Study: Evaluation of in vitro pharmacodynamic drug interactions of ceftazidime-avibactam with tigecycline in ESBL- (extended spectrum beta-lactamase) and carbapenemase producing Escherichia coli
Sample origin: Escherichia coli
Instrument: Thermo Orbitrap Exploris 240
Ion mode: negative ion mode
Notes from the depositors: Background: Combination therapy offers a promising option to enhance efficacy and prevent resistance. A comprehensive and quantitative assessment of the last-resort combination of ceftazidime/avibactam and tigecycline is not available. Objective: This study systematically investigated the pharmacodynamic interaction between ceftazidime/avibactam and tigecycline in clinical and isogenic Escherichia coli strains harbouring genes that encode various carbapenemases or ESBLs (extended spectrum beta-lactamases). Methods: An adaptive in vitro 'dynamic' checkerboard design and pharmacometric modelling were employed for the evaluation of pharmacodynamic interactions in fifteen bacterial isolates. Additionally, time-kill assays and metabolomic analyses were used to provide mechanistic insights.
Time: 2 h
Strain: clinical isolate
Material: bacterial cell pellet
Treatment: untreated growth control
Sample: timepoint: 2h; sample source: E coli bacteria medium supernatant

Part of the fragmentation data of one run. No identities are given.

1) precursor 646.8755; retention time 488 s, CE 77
peak_mz | 156.9910
Relative intensity | 100.00

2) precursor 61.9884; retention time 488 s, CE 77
peak_mz | 45.9935 | 61.9885
Relative intensity | 7.14 | 100.00

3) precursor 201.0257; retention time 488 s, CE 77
peak_mz | 59.0139 | 157.0359 | 201.0266
Relative intensity | 100.00 | 4.51 | 5.52

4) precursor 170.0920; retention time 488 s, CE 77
peak_mz | 72.0092 | 102.0299 | 153.0659 | 170.0924
Relative intensity | 42.14 | 16.46 | 100.00 | 51.56

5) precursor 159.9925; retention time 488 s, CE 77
peak_mz | 59.0140 | 60.0174 | 61.9883 | 142.8445
Relative intensity | 38.55 | 43.36 | 100.00 | 11.30

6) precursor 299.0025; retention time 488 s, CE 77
peak_mz | 59.0140 | 74.2386 | 201.0259 | 267.5774
Relative intensity | 100.00 | 17.46 | 47.17 | 15.92

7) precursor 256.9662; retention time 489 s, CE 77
peak_mz | 59.0139 | 70.7751 | 74.4583 | 79.7726 | 103.1404 | 140.6514 | 151.7064 | 164.1555
Relative intensity | 100.00 | 6.84 | 6.19 | 5.91 | 6.73 | 5.99 | 5.19 | 5.06

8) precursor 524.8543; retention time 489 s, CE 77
peak_mz | 59.0141 | 132.1746 | 132.9468 | 172.1996 | 212.9909 | 215.0247 | 335.6687
Relative intensity | 93.90 | 23.86 | 100.00 | 25.12 | 27.00 | 23.83 | 23.30

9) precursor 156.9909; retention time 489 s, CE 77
peak_mz | 59.0139
Relative intensity | 100.00

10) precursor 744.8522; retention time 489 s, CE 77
peak_mz | 118.8933 | 156.9909 | 200.2251 | 287.8542 | 389.9457 | 640.4945
Relative intensity | 5.17 | 100.00 | 4.72 | 4.52 | 5.64 | 5.52

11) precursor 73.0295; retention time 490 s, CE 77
peak_mz | 51.1766 | 73.0296
Relative intensity | 7.60 | 100.00

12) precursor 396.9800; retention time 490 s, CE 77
peak_mz | 59.0140 | 107.9472 | 201.0253 | 259.2646
Relative intensity | 85.99 | 30.00 | 100.00 | 30.57

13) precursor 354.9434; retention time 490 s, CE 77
peak_mz | 51.9036 | 59.0139 | 60.0172 | 61.9884 | 94.0747 | 126.0507 | 131.8598 | 233.0935
Relative intensity | 19.24 | 62.11 | 28.56 | 100.00 | 25.07 | 22.94 | 24.38 | 22.31

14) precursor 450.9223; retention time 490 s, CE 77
peak_mz | 59.0139 | 156.9911
Relative intensity | 100.00 | 40.87

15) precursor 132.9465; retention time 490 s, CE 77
peak_mz | 44.7754 | 59.0139 | 66.5037 | 86.3103 | 127.2578
Relative intensity | 15.64 | 100.00 | 14.38 | 13.64 | 16.65

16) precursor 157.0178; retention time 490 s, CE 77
peak_mz | 59.0139
Relative intensity | 100.00

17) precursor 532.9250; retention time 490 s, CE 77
peak_mz | 59.0141 | 66.5735 | 76.5154 | 78.5860 | 89.8458 | 116.0935 | 141.0171 | 170.2451
Relative intensity | 100.00 | 17.37 | 18.12 | 17.16 | 17.91 | 16.70 | 93.02 | 16.98

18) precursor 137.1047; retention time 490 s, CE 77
peak_mz | 40.7806 | 41.8818 | 44.1162 | 51.9853 | 56.2723 | 62.8413 | 86.4607 | 137.1048
Relative intensity | 3.86 | 4.24 | 3.99 | 5.00 | 4.09 | 4.34 | 4.28 | 100.00

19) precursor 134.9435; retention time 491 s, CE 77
peak_mz | 49.8231 | 57.3010 | 86.2755 | 92.0256
Relative intensity | 68.54 | 65.03 | 67.72 | 100.00

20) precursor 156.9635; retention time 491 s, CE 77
peak_mz | 59.0140
Relative intensity | 100.00

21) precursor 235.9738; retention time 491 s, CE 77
peak_mz | 59.0139 | 75.2962 | 78.0956 | 130.0150 | 210.4960
Relative intensity | 100.00 | 10.52 | 11.92 | 11.74 | 11.54

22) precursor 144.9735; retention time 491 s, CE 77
peak_mz | 44.9983 | 59.0139 | 83.7039 | 100.2442 | 131.7534
Relative intensity | 100.00 | 96.29 | 38.11 | 44.36 | 53.42

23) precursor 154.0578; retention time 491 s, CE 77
peak_mz | 47.9995 | 56.4733 | 84.7390 | 97.0311 | 119.3116
Relative intensity | 100.00 | 11.02 | 11.63 | 11.99 | 11.83

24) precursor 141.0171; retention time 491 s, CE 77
peak_mz | 59.0139
Relative intensity | 100.00

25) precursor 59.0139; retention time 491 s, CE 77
peak_mz | 51.4640 | 59.0139
Relative intensity | 46.46 | 100.00

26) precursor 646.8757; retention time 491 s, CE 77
peak_mz | 81.2953 | 156.9913 | 237.2894 | 360.3480
Relative intensity | 11.04 | 100.00 | 11.05 | 10.85

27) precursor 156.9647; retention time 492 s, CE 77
peak_mz | 59.0139
Relative intensity | 100.00

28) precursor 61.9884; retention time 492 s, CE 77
peak_mz | 45.9935 | 61.9885
Relative intensity | 9.09 | 100.00

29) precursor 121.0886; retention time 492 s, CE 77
peak_mz | 76.0638 | 93.0087 | 121.0887
Relative intensity | 5.82 | 5.94 | 100.00

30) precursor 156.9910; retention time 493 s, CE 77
peak_mz | 59.0139
Relative intensity | 100.00

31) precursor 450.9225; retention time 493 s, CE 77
peak_mz | 53.3467 | 59.0139 | 95.6879 | 156.9911 | 175.3809 | 236.4709 | 438.6573
Relative intensity | 5.08 | 100.00 | 5.30 | 48.41 | 5.52 | 4.73 | 5.02

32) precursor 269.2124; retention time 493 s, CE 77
peak_mz | 53.6047 | 64.3106 | 65.2119 | 77.6912 | 105.3318 | 129.6226 | 140.6535 | 269.2144
Relative intensity | 19.29 | 20.81 | 18.55 | 21.02 | 18.12 | 18.57 | 18.04 | 100.00

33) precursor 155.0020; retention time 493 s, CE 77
peak_mz | 40.7981 | 42.8885 | 54.5196 | 58.7469 | 76.5342 | 117.7260
Relative intensity | 87.58 | 96.08 | 96.75 | 100.00 | 91.04 | 99.90

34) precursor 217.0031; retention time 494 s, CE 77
peak_mz | 59.0139 | 174.9926 | 217.0037
Relative intensity | 100.00 | 28.52 | 6.00

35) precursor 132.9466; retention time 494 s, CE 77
peak_mz | 53.7101 | 56.0883 | 57.8347 | 58.2250 | 58.5412 | 59.0140 | 59.4802
Relative intensity | 38.33 | 36.74 | 31.32 | 42.49 | 41.77 | 100.00 | 38.19

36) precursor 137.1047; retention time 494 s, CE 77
peak_mz | 93.0351 | 94.9809 | 137.1048
Relative intensity | 8.95 | 6.90 | 100.00

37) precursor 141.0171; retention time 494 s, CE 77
peak_mz | 59.0139
Relative intensity | 100.00

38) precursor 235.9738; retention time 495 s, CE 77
peak_mz | 59.0139 | 72.9601 | 130.0526 | 220.2458
Relative intensity | 100.00 | 8.34 | 8.46 | 7.40

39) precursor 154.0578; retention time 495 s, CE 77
peak_mz | 47.9995 | 72.8497 | 97.5462
Relative intensity | 100.00 | 11.14 | 11.44

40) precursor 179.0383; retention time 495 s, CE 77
peak_mz | 40.9391 | 92.3618 | 171.8803
Relative intensity | 100.00 | 69.24 | 77.59

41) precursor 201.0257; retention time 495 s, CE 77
peak_mz | 59.0139 | 157.0362 | 201.0264
Relative intensity | 100.00 | 8.22 | 7.71

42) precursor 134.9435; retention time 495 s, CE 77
peak_mz | 92.0257
Relative intensity | 100.00

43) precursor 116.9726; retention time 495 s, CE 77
peak_mz | 71.0504 | 73.0296 | 99.0093
Relative intensity | 7.44 | 100.00 | 8.18

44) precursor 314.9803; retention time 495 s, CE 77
peak_mz | 59.0140 | 155.0458 | 217.0055 | 310.2879
Relative intensity | 100.00 | 59.28 | 71.24 | 58.94

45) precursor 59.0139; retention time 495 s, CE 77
peak_mz | 50.1028 | 59.0139
Relative intensity | 28.64 | 100.00

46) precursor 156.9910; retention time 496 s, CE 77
peak_mz | 59.0139
Relative intensity | 100.00

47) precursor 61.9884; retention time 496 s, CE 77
peak_mz | 45.9935 | 61.9885
Relative intensity | 7.70 | 100.00

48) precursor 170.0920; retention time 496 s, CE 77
peak_mz | 47.9437 | 72.0094 | 125.0361 | 153.0650 | 170.0926
Relative intensity | 18.44 | 31.40 | 15.20 | 100.00 | 41.43

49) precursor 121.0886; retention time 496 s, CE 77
peak_mz | 43.4827 | 43.5033 | 91.6541 | 100.8754 | 109.4190 | 121.0887
Relative intensity | 5.69 | 5.92 | 6.01 | 5.86 | 6.99 | 100.00

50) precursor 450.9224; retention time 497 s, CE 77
peak_mz | 51.0683 | 59.0140 | 189.8322 | 205.8530 | 244.7429
Relative intensity | 14.22 | 100.00 | 16.74 | 13.98 | 13.53

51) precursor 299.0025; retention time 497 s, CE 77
peak_mz | 59.0141 | 77.5461 | 80.0855 | 160.6386 | 201.0277 | 267.4375 | 278.6586
Relative intensity | 100.00 | 22.42 | 19.91 | 20.37 | 33.52 | 23.41 | 22.57

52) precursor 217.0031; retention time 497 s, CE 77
peak_mz | 59.0139 | 174.9926 | 217.0023
Relative intensity | 100.00 | 32.52 | 11.27

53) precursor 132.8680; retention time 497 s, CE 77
peak_mz | 58.9665 | 59.0142 | 132.8680
Relative intensity | 8.12 | 10.67 | 100.00

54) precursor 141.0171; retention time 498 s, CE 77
peak_mz | 59.0139
Relative intensity | 100.00

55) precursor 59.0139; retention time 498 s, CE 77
peak_mz | 45.4541 | 59.0139
Relative intensity | 26.98 | 100.00

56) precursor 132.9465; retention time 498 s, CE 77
peak_mz | 50.9813 | 59.0139 | 69.8981
Relative intensity | 54.30 | 100.00 | 56.43

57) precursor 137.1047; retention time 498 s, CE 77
peak_mz | 47.0421 | 93.0349 | 137.1048
Relative intensity | 5.24 | 7.75 | 100.00

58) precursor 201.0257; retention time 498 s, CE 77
peak_mz | 59.0139 | 157.0365 | 201.0254
Relative intensity | 100.00 | 5.75 | 8.48

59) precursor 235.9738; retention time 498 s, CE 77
peak_mz | 59.0139 | 171.8002 | 218.0110 | 230.1745
Relative intensity | 100.00 | 8.15 | 7.46 | 7.29

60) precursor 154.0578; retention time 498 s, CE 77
peak_mz | 42.4487 | 46.9427 | 47.9995 | 48.8014
Relative intensity | 11.86 | 12.33 | 100.00 | 10.11

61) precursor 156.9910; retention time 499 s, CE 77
peak_mz | 59.0139
Relative intensity | 100.00

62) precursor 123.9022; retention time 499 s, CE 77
peak_mz | 43.7555 | 44.6249 | 45.1995 | 45.2684 | 47.7142 | 51.6929 | 57.5739 | 80.8421 | 94.5656 | 123.9022
Relative intensity | 8.51 | 9.74 | 7.60 | 7.79 | 7.89 | 8.23 | 7.97 | 8.09 | 9.70 | 100.00

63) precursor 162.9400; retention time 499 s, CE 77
peak_mz | 40.2083 | 42.2579 | 43.9349 | 48.1355 | 55.1992 | 61.9886 | 157.5133
Relative intensity | 15.47 | 13.82 | 13.72 | 13.01 | 15.94 | 100.00 | 13.68

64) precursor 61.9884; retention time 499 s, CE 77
peak_mz | 45.9935 | 61.9885
Relative intensity | 7.15 | 100.00

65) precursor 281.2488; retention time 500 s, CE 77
peak_mz | 127.0422 | 281.2486
Relative intensity | 4.51 | 100.00

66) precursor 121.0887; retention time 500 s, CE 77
peak_mz | 55.9802 | 121.0887
Relative intensity | 6.70 | 100.00

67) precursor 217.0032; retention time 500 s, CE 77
peak_mz | 59.0139 | 174.9926 | 217.0032
Relative intensity | 100.00 | 29.22 | 10.88

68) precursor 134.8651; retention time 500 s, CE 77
peak_mz | 44.1038 | 53.7778 | 54.4748 | 58.3433 | 72.0437 | 74.2763 | 77.5348 | 134.8656
Relative intensity | 4.65 | 4.18 | 4.71 | 4.21 | 4.12 | 4.57 | 5.09 | 100.00

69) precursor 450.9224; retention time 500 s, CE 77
peak_mz | 59.0141 | 108.8918 | 140.0971 | 285.0020
Relative intensity | 100.00 | 33.47 | 36.06 | 31.79

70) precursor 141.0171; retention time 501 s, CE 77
peak_mz | 59.0139
Relative intensity | 100.00

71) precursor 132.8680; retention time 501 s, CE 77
peak_mz | 40.7747 | 44.7281 | 59.0143 | 63.5175 | 72.4921 | 97.3008 | 100.4878 | 115.8255 | 132.8682
Relative intensity | 5.75 | 4.05 | 5.76 | 4.53 | 4.25 | 5.09 | 4.36 | 5.41 | 100.00

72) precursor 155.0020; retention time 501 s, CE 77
peak_mz | 47.3085 | 112.1598 | 118.8967
Relative intensity | 100.00 | 83.40 | 84.62

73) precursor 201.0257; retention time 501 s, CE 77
peak_mz | 59.0139 | 157.0357 | 201.0257
Relative intensity | 100.00 | 6.35 | 9.56

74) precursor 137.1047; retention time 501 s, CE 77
peak_mz | 67.8894 | 95.0527 | 137.1047
Relative intensity | 5.43 | 5.48 | 100.00

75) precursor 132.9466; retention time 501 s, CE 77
peak_mz | 41.7197 | 51.5501 | 53.7700 | 79.5850
Relative intensity | 92.85 | 95.48 | 100.00 | 95.04

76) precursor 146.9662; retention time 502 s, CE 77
peak_mz | 55.8912 | 61.9884 | 63.8685 | 143.5261
Relative intensity | 6.74 | 100.00 | 5.32 | 5.60

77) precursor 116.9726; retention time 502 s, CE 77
peak_mz | 73.0296 | 79.0885 | 99.0094
Relative intensity | 100.00 | 6.50 | 9.40

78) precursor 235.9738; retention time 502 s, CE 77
peak_mz | 52.0070 | 59.0139 | 64.9826 | 105.9272 | 153.0388 | 189.0715
Relative intensity | 6.96 | 100.00 | 8.00 | 7.43 | 7.22 | 8.25

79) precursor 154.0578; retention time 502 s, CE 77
peak_mz | 47.9996 | 57.3661 | 65.8738 | 117.6002
Relative intensity | 100.00 | 11.55 | 11.27 | 11.57

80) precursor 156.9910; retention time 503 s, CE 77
peak_mz | 59.0139
Relative intensity | 100.00

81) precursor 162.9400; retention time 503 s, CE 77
peak_mz | 43.3109 | 51.7742 | 53.8391 | 61.9885 | 64.0641 | 80.2924 | 94.1552 | 94.4847 | 119.7740
Relative intensity | 7.40 | 5.51 | 5.64 | 100.00 | 6.14 | 5.58 | 5.57 | 6.40 | 5.89

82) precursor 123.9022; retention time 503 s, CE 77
peak_mz | 77.9405 | 107.9000 | 114.1480 | 123.9022
Relative intensity | 9.08 | 6.96 | 7.05 | 100.00

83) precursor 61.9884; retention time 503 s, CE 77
peak_mz | 45.9935 | 61.9885
Relative intensity | 6.76 | 100.00

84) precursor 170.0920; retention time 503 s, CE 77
peak_mz | 72.0093 | 76.0255 | 153.0660 | 170.0925
Relative intensity | 58.84 | 21.53 | 100.00 | 87.70

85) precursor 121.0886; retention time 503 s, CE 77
peak_mz | 51.5029 | 55.4118 | 102.2097 | 121.0888
Relative intensity | 6.35 | 6.31 | 9.01 | 100.00

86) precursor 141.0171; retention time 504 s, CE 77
peak_mz | 59.0140
Relative intensity | 100.00

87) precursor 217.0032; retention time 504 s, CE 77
peak_mz | 59.0139 | 174.9927 | 217.0022
Relative intensity | 100.00 | 32.79 | 12.02

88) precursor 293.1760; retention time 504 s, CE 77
peak_mz | 52.0618 | 63.0860 | 142.9985 | 192.1164 | 220.1480 | 221.1544 | 236.1050
Relative intensity | 7.68 | 7.13 | 7.46 | 10.39 | 46.12 | 100.00 | 45.34

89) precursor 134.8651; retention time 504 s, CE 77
peak_mz | 44.4682 | 45.8418 | 85.7058 | 92.0257 | 100.5508 | 134.8655
Relative intensity | 3.70 | 3.49 | 3.99 | 5.86 | 3.74 | 100.00

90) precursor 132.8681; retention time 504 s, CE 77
peak_mz | 41.7073 | 44.5168 | 59.0143 | 87.3266 | 117.5460 | 132.8681
Relative intensity | 3.20 | 3.40 | 3.72 | 3.05 | 3.41 | 100.00

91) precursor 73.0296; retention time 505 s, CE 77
peak_mz | 64.4592 | 73.0296
Relative intensity | 8.26 | 100.00

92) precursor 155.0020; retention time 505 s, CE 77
peak_mz | 57.8423 | 73.4254 | 73.9937 | 84.6897 | 105.8067 | 141.3669
Relative intensity | 89.26 | 89.21 | 79.38 | 81.14 | 100.00 | 85.20

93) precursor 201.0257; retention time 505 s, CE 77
peak_mz | 59.0139 | 157.0357 | 201.0250
Relative intensity | 100.00 | 5.98 | 8.93

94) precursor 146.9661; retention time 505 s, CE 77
peak_mz | 45.9936 | 61.9884
Relative intensity | 5.22 | 100.00

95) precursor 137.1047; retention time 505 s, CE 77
peak_mz | 43.0549 | 137.1048
Relative intensity | 4.98 | 100.00

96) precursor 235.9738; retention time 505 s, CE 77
peak_mz | 59.0139 | 62.0281 | 178.9518
Relative intensity | 100.00 | 10.94 | 14.03

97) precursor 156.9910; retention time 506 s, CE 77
peak_mz | 59.0139
Relative intensity | 100.00

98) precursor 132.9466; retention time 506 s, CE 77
peak_mz | 46.3160 | 73.9548 | 101.7656
Relative intensity | 89.17 | 100.00 | 94.50

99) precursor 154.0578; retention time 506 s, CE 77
peak_mz | 43.9385 | 47.9995 | 108.9160 | 114.8441 | 149.1856
Relative intensity | 11.00 | 100.00 | 11.41 | 10.50 | 9.74

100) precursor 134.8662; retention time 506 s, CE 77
peak_mz | 41.0612 | 89.0183 | 134.8656
Relative intensity | 2.82 | 3.28 | 100.00
